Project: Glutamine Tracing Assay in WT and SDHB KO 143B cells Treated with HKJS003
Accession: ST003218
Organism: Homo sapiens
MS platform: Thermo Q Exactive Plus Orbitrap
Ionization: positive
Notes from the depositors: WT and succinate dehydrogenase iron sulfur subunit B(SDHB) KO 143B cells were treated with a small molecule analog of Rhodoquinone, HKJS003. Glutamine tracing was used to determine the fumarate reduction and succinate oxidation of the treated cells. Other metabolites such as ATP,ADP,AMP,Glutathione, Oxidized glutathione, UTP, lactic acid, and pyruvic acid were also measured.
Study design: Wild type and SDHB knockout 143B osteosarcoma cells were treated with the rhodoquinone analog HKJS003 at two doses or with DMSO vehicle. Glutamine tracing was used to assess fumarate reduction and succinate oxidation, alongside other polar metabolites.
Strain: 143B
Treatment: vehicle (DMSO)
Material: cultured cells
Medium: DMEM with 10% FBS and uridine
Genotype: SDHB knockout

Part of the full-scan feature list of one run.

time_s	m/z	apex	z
753	124.059	5.1e4	-
753	163.075	4.5e4	-
753	329.101	4.5e4	-
753	610.184	4.4e4	-
753	236.165	4.3e4	-
753	177.091	3.9e4	-
753	267.232	3.1e4	-
755	137.085	1.4e5	-
755	137.051	7.4e4	-
755	216.160	5.3e4	-
755	372.151	5.0e4	-
755	160.984	4.1e4	-
755	135.067	3.9e4	-
755	208.133	3.6e4	-
755	192.102	3.0e4	-
756	137.060	2.5e5	-
756	137.080	2.4e5	-
756	255.098	1.8e5	-
756	137.021	7.1e4	-
756	258.206	6.1e4	-
756	137.096	5.6e4	-
756	526.432	4.8e4	-
756	259.190	4.6e4	-
756	127.123	4.3e4	-
756	159.100	4.1e4	-
756	200.201	3.4e4	-
757	137.123	1.1e5	-
757	303.214	1.0e5	-
757	116.053	4.2e4	-
757	133.101	3.5e4	-
757	172.112	3.3e4	-
757	116.144	3.1e4	-
759	94.066	4.1e5	-
759	313.321	4.1e4	-
759	117.067	3.4e4	-
759	167.118	3.3e4	-
759	131.156	3.0e4	-
759	117.960	3.0e4	-
760	133.076	9.4e4	-
760	106.087	5.5e4	-
760	358.234	4.5e4	-
760	211.133	3.7e4	-
762	74.095	1.5e5	-
762	186.124	6.0e4	-
762	174.113	5.2e4	-
762	119.061	5.0e4	-
762	152.082	5.0e4	-
762	87.045	4.8e4	-
763	137.082	2.2e5	-
763	137.087	1.1e5	-
763	137.019	1.0e5	-
763	141.091	4.1e4	-
765	714.727	1.0e5	-
765	93.057	9.4e4	-
765	172.147	4.0e4	-
765	117.074	3.7e4	-
765	214.180	3.5e4	-
765	127.076	3.1e4	-
766	95.069	3.2e4	-
766	84.064	3.1e4	-
768	104.107	2.3e5	-
768	163.123	5.5e4	-
768	118.091	5.1e4	-
768	251.185	4.9e4	-
768	97.065	4.4e4	-
768	149.096	4.3e4	-
768	218.984	4.3e4	-
768	177.119	3.9e4	-
768	300.984	3.7e4	-
768	133.080	3.5e4	-
769	130.098	1.9e5	-
769	175.126	1.4e5	-
769	137.054	1.1e5	-
769	177.123	9.1e4	-
769	714.474	7.9e4	-
769	394.353	5.9e4	-
769	222.921	4.5e4	-
769	101.060	3.9e4	-
770	714.643	1.0e5	-
770	165.102	5.0e4	-
770	126.055	3.7e4	-
770	157.994	3.7e4	-
770	188.176	3.7e4	-
770	178.159	3.2e4	-
770	253.180	2.9e4	-
770	238.953	2.4e4	-
772	137.067	3.8e5	-
772	112.051	5.8e4	-
772	75.103	3.8e4	-
773	158.093	2.1e5	-
773	91.054	6.9e4	-
773	386.207	5.5e4	-
773	436.342	4.9e4	-
773	268.104	3.5e4	-
773	285.200	3.4e4	-
773	192.102	3.3e4	-
773	224.122	3.0e4	-
775	176.116	4.0e5	-
775	219.109	2.6e5	-
775	317.060	9.5e4	-
775	779.701	9.2e4	-
775	238.115	6.7e4	-
775	237.081	5.2e4	-
775	429.279	4.4e4	-
775	158.922	4.0e4	-
775	157.108	4.0e4	-
776	219.083	1.6e5	-
776	714.809	8.7e4	-
776	213.075	4.6e4	-
776	129.114	3.6e4	-
776	244.191	3.2e4	-
778	175.111	1.5e5	-
778	87.094	4.2e4	-
778	220.206	4.1e4	-
778	114.055	3.7e4	-
778	122.060	3.6e4	-
778	97.085	3.0e4	-
779	179.091	7.3e4	-
779	175.132	4.1e4	-
779	142.098	3.6e4	-
779	194.154	3.6e4	-
779	166.098	3.4e4	-
779	105.070	3.2e4	-
781	180.067	3.3e4	-
781	175.096	2.8e4	-
782	714.976	4.9e4	-
782	508.003	3.4e4	-
783	303.921	2.9e4	-
785	118.091	5.6e4	-
785	130.164	5.2e4	-
785	188.107	3.8e4	-
785	222.116	3.6e4	-
785	125.096	3.0e4	-
785	167.013	2.8e4	-
785	374.904	2.8e4	-
786	383.218	2.7e4	-
786	100.040	2.7e4	-
786	123.092	2.5e4	-
788	127.076	3.1e4	-
789	242.999	3.8e4	-
789	160.097	2.9e4	-
789	127.123	2.7e4	-
789	133.101	2.6e4	-
791	150.128	2.9e4	-
792	300.892	5.3e4	-
792	142.159	3.0e4	-
794	158.137	3.7e4	-
794	106.087	3.5e4	-
795	97.085	4.0e4	-
795	204.008	3.1e4	-
796	87.094	3.5e4	-
796	160.133	3.1e4	-
796	109.065	2.9e4	-
796	161.096	2.9e4	-
796	238.952	2.9e4	-
796	228.196	2.6e4	-
798	132.166	4.0e4	-
798	228.171	3.5e4	-
798	372.035	2.9e4	-
799	118.082	5.9e4	-
799	201.160	3.5e4	-
799	129.055	3.0e4	-
799	113.091	2.8e4	-
799	193.123	2.7e4	-
799	187.144	2.6e4	-
799	145.170	2.4e4	-
801	133.099	7.0e4	-
801	138.103	3.4e4	-
801	222.116	3.4e4	-
801	289.274	3.0e4	-
801	200.201	3.0e4	-
801	300.253	2.7e4	-
801	214.180	2.6e4	-
801	157.080	2.5e4	-
802	206.056	3.6e4	-
802	239.201	3.2e4	-
802	150.027	3.0e4	-
802	172.112	2.7e4	-
804	189.135	3.0e5	-
804	130.155	4.8e4	-
804	98.080	2.7e4	-
804	237.164	2.6e4	-
804	229.236	2.5e4	-
805	130.163	4.9e4	-
805	211.169	3.0e4	-
805	110.097	3.0e4	-
807	300.984	3.1e4	-
807	272.222	2.9e4	-
807	123.092	2.8e4	-
807	154.923	2.6e4	-
808	170.154	3.1e4	-
808	169.122	3.0e4	-
808	198.149	2.4e4	-
808	132.056	2.3e4	-
809	159.100	3.1e4	-
809	166.098	3.0e4	-
809	168.946	2.5e4	-
811	281.939	3.2e4	-
812	272.186	3.6e4	-
812	375.938	3.2e4	-
812	108.058	3.1e4	-
812	111.044	2.7e4	-
812	230.139	2.6e4	-
814	179.092	3.1e4	-
814	183.138	3.0e4	-
814	175.090	2.7e4	-
815	303.921	4.0e4	-
815	167.082	2.8e4	-
817	185.184	3.9e4	-
817	196.126	3.1e4	-
817	163.033	3.0e4	-
817	113.091	2.8e4	-
817	162.907	2.6e4	-
818	128.954	4.5e5	-
818	340.884	3.4e4	-
818	84.064	3.1e4	-
818	389.346	3.1e4	-
820	252.163	2.7e5	-
820	91.055	5.9e4	-
820	181.015	3.4e4	-
820	196.133	3.3e4	-
820	145.170	2.9e4	-
820	225.149	2.8e4	-
821	118.091	5.2e4	-
821	150.128	3.3e4	-
821	313.176	2.8e4	-
821	372.035	2.7e4	-
823	214.099	3.4e4	-
823	272.222	3.0e4	-
823	503.319	2.4e4	-
824	163.123	4.2e4	-
824	377.229	2.4e4	-
825	252.665	8.0e4	-
827	238.952	3.0e4	-
828	118.082	6.0e4	-
828	178.159	3.3e4	-
828	96.064	3.1e4	-
828	108.058	2.5e4	-
830	204.008	3.1e4	-
830	161.096	3.0e4	-
831	133.099	4.1e4	-
831	172.112	3.0e4	-
831	373.323	2.3e4	-
833	118.083	5.3e4	-
833	197.117	4.1e4	-
833	228.196	2.6e4	-
834	454.870	3.6e4	-
834	180.138	3.5e4	-
834	220.206	3.0e4	-
836	200.201	3.6e4	-
836	152.036	3.0e4	-
837	165.071	4.6e4	-
837	250.051	3.8e4	-
837	113.091	3.0e4	-
837	129.055	2.4e4	-
839	610.184	3.8e4	-
839	258.939	3.6e4	-
839	206.055	2.7e4	-
839	155.921	2.5e4	-
840	108.058	3.6e4	-
840	138.074	2.8e4	-
840	153.033	2.7e4	-
840	155.082	2.6e4	-
840	183.113	2.3e4	-
841	105.070	3.8e4	-
841	132.166	3.6e4	-
841	154.098	3.3e4	-
841	96.056	2.8e4	-
841	96.064	2.5e4	-
841	389.345	2.4e4	-
841	169.097	2.3e4	-
843	536.374	3.2e4	-
843	111.044	3.2e4	-
843	170.154	3.0e4	-
844	119.040	2.4e4	-
844	83.050	2.3e4	-
846	400.244	3.1e4	-
846	179.107	2.4e4	-
847	162.907	2.9e4	-
849	117.960	3.8e4	-
849	222.116	3.4e4	-
849	178.159	3.3e4	-
850	120.091	4.8e4	-
850	210.113	2.7e4	-
850	420.332	2.6e4	-
850	145.142	2.6e4	-
852	171.142	3.0e4	-
852	117.111	2.4e4	-
852	122.060	2.4e4	-
853	238.952	3.0e4	-
853	169.097	2.9e4	-
854	200.128	3.4e4	-
854	213.185	2.6e4	-
854	229.236	2.5e4	-
854	167.082	2.3e4	-
856	126.055	3.8e4	-
856	159.100	3.6e4	-
856	200.201	3.3e4	-
856	116.053	3.1e4	-
857	205.004	4.2e4	-
857	153.033	3.2e4	-
857	127.076	3.1e4	-
857	199.170	2.6e4	-
857	74.089	2.6e4	-
859	178.086	2.6e4	-
860	214.099	3.6e4	-
860	311.295	2.8e4	-
860	204.008	2.7e4	-
862	137.096	3.6e4	-
862	526.432	3.1e4	-
862	236.899	2.7e4	-
862	239.201	2.6e4	-
863	88.079	4.8e4	-
863	220.206	3.6e4	-
863	171.157	3.5e4	-
863	78.956	3.4e4	-
863	166.098	2.9e4	-
865	130.155	4.6e4	-
865	130.098	4.1e4	-
865	150.027	2.8e4	-
865	253.180	2.7e4	-
865	206.118	2.4e4	-
868	133.099	5.0e4	-
868	96.056	2.8e4	-
868	340.268	2.6e4	-
869	141.066	2.8e4	-
870	192.062	3.3e4	-
870	172.112	3.3e4	-
870	123.092	2.7e4	-
870	102.067	2.5e4	-
872	180.045	3.9e4	-
873	88.079	3.5e4	-
873	379.969	2.7e4	-
875	237.164	3.4e4	-
875	452.881	2.8e4	-
876	196.126	3.4e4	-
876	212.165	3.1e4	-
878	118.083	4.9e4	-
878	170.093	2.6e4	-
879	169.122	3.8e4	-
879	108.058	3.6e4	-
879	160.133	3.4e4	-
879	213.112	3.0e4	-
881	223.118	3.7e4	-
881	127.076	3.3e4	-
881	163.033	2.6e4	-
882	130.154	6.0e4	-
882	222.149	3.8e4	-
882	133.101	3.2e4	-
883	137.984	3.1e4	-
885	240.143	4.1e4	-
885	145.109	3.6e4	-
885	98.080	2.4e4	-
886	116.053	3.3e4	-
888	118.091	6.2e4	-
888	113.091	3.3e4	-
888	379.969	3.2e4	-
888	389.346	3.0e4	-
888	150.128	2.8e4	-
888	175.090	2.8e4	-
889	168.946	4.0e4	-
889	394.353	3.7e4	-
889	377.229	3.4e4	-
889	154.990	2.8e4	-
889	96.064	2.7e4	-
891	186.124	3.6e4	-
891	170.154	3.3e4	-
891	127.123	3.2e4	-
891	153.033	3.1e4	-
891	197.117	2.6e4	-
891	78.956	2.4e4	-
892	118.090	4.9e4	-
892	274.994	2.7e4	-
892	140.071	2.5e4	-
892	137.082	2.5e4	-
894	216.123	3.3e4	-
894	169.086	3.2e4	-
894	234.222	2.9e4	-
894	108.058	2.8e4	-
894	97.085	2.6e4	-
895	154.923	4.3e4	-
895	162.907	3.2e4	-
895	173.137	2.5e4	-
895	114.105	2.3e4	-
897	116.962	2.9e4	-
897	144.066	2.8e4	-
898	118.082	5.9e4	-
898	75.103	4.1e4	-
898	398.265	4.0e4	-
898	311.295	3.2e4	-
898	151.076	2.7e4	-
898	230.139	2.6e4	-
899	101.060	3.8e4	-
899	129.055	3.3e4	-
899	309.088	2.9e4	-
899	111.044	2.7e4	-
899	134.060	2.6e4	-
901	88.079	4.3e4	-
901	210.113	3.6e4	-
901	526.432	3.6e4	-
